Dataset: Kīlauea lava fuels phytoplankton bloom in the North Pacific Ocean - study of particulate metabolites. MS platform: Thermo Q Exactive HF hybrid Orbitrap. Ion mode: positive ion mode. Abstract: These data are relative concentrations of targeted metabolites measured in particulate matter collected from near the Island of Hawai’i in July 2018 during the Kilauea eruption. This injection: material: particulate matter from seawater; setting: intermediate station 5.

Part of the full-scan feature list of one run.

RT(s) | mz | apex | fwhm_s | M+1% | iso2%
489 | 372.063 | 5.2e4 | 17 | - | -
489 | 295.227 | 5.0e4 | 5 | - | -
490 | 188.563 | 3.4e5 | 6 | - | -
490 | 180.574 | 4.0e4 | 17 | - | -
490 | 176.554 | 3.5e4 | 16 | - | -
490 | 110.519 | 1.7e5 | 284 | - | -
490 | 124.041 | 1.5e5 | 12 | - | -
490 | 102.092 | 7.2e4 | 2 | - | -
490 | 317.091 | 5.0e4 | 9 | - | -
490 | 179.064 | 4.3e4 | 25 | - | -
490 | 146.039 | 1.3e5 | 368 | - | -
490 | 214.115 | 3.4e4 | 15 | - | -
491 | 111.021 | 7.7e5 | 3 | - | -
491 | 109.023 | 7.3e5 | 356 | - | -
491 | 156.991 | 2.6e5 | 2 | - | -
491 | 94.546 | 2.4e5 | 8 | - | -
491 | 199.169 | 8.1e4 | 4 | - | -
491 | 226.199 | 5.4e4 | 17 | - | -
491 | 181.159 | 4.6e4 | 3 | - | -
491 | 325.125 | 4.2e4 | 11 | - | -
491 | 230.248 | 3.8e4 | 10 | - | -
491 | 224.012 | 1.6e5 | 294 | - | -
491 | 181.048 | 1.5e5 | 28 | - | -
491 | 148.112 | 7.6e4 | 34 | - | -
492 | 139.988 | 2.0e5 | 161 | - | -
492 | 209.077 | 1.1e5 | 6 | - | -
492 | 102.092 | 8.5e4 | 1 | - | -
492 | 197.020 | 7.2e4 | 20 | - | -
492 | 102.026 | 7.1e4 | 9 | - | -
492 | 340.090 | 3.9e4 | 14 | - | -
492 | 286.942 | 1.6e5 | 460 | - | -
492 | 331.248 | 8.2e4 | 3 | - | -
492 | 313.237 | 3.9e4 | 5 | - | -
493 | 102.092 | 6.8e4 | 2 | - | -
493 | 133.033 | 3.5e4 | 7 | - | -
493 | 99.014 | 4.1e4 | 7 | - | -
493 | 179.086 | 3.9e4 | 2 | - | -
493 | 90.009 | 3.9e4 | 3 | - | -
494 | 285.137 | 1.1e5 | 21 | - | -
494 | 111.522 | 8.2e4 | 18 | - | -
494 | 225.196 | 3.1e5 | 20 | - | -
494 | 188.563 | 3.1e5 | 9 | - | -
494 | 224.166 | 4.5e4 | 17 | - | -
494 | 271.060 | 3.4e4 | 5 | - | -
495 | 169.009 | 6.6e4 | 28 | - | -
495 | 110.521 | 2.4e5 | 276 | - | -
495 | 222.603 | 6.5e4 | 10 | - | -
495 | 111.021 | 7.8e5 | 5 | - | -
495 | 94.546 | 2.3e5 | 9 | - | -
495 | 102.092 | 7.4e4 | 6 | - | -
496 | 167.548 | 8.3e4 | 2 | - | -
496 | 109.524 | 6.2e4 | 30 | - | -
496 | 190.058 | 4.5e4 | 23 | - | -
496 | 209.077 | 9.3e4 | 5 | - | -
496 | 183.988 | 6.2e4 | 13 | - | -
496 | 173.960 | 4.1e4 | 11 | - | -
496 | 276.933 | 3.5e4 | 21 | - | -
497 | 95.050 | 3.0e5 | 11 | - | -
497 | 111.021 | 6.7e5 | 2 | - | -
497 | 223.162 | 2.6e5 | 23 | - | -
498 | 260.555 | 4.6e4 | 2 | - | -
498 | 116.053 | 1.5e5 | 25 | - | -
498 | 112.520 | 4.0e4 | 5 | - | -
499 | 90.009 | 3.4e4 | 8 | - | -
499 | 125.038 | 1.8e5 | 108 | - | -
500 | 111.021 | 6.3e5 | 3 | - | -
500 | 222.603 | 6.3e4 | 14 | - | -
501 | 209.077 | 8.7e4 | 3 | - | -
501 | 209.036 | 4.4e4 | 96 | - | -
501 | 99.014 | 3.6e4 | 3 | - | -
502 | 181.090 | 1.0e5 | 19 | - | -
502 | 172.115 | 4.9e4 | 23 | - | -
502 | 169.009 | 6.4e4 | 16 | - | -
502 | 183.136 | 6.4e4 | 12 | - | -
502 | 111.020 | 6.8e5 | 7 | - | -
502 | 188.563 | 2.7e5 | 2 | - | -
502 | 260.258 | 3.4e4 | 7 | - | -
503 | 99.014 | 3.6e4 | 3 | - | -
503 | 102.042 | 7.4e4 | 5 | - | -
504 | 200.991 | 5.0e4 | 27 | - | -
504 | 183.136 | 5.6e4 | 7 | - | -
504 | 184.133 | 4.4e4 | 21 | - | -
504 | 102.092 | 7.3e4 | 8 | - | -
505 | 101.769 | 3.4e4 | 10 | - | -
505 | 102.301 | 3.4e4 | 10 | - | -
505 | 102.042 | 6.0e4 | 11 | - | -
505 | 90.507 | 4.7e4 | 17 | - | -
506 | 197.020 | 7.7e4 | 8 | - | -
506 | 415.232 | 6.0e4 | 2 | - | -
506 | 450.270 | 4.0e4 | 2 | - | -
506 | 188.563 | 2.5e5 | 6 | - | -
506 | 175.148 | 7.3e4 | 7 | - | -
506 | 111.117 | 6.0e4 | 3 | - | -
506 | 189.607 | 3.5e4 | 3 | - | -
507 | 129.127 | 1.1e5 | 3 | - | -
507 | 193.159 | 1.2e5 | 6 | 18 | -
507 | 143.011 | 2.7e5 | 428 | - | -
507 | 211.169 | 1.2e5 | 7 | - | -
508 | 94.546 | 2.3e5 | 21 | - | -
508 | 273.254 | 1.1e5 | 7 | - | -
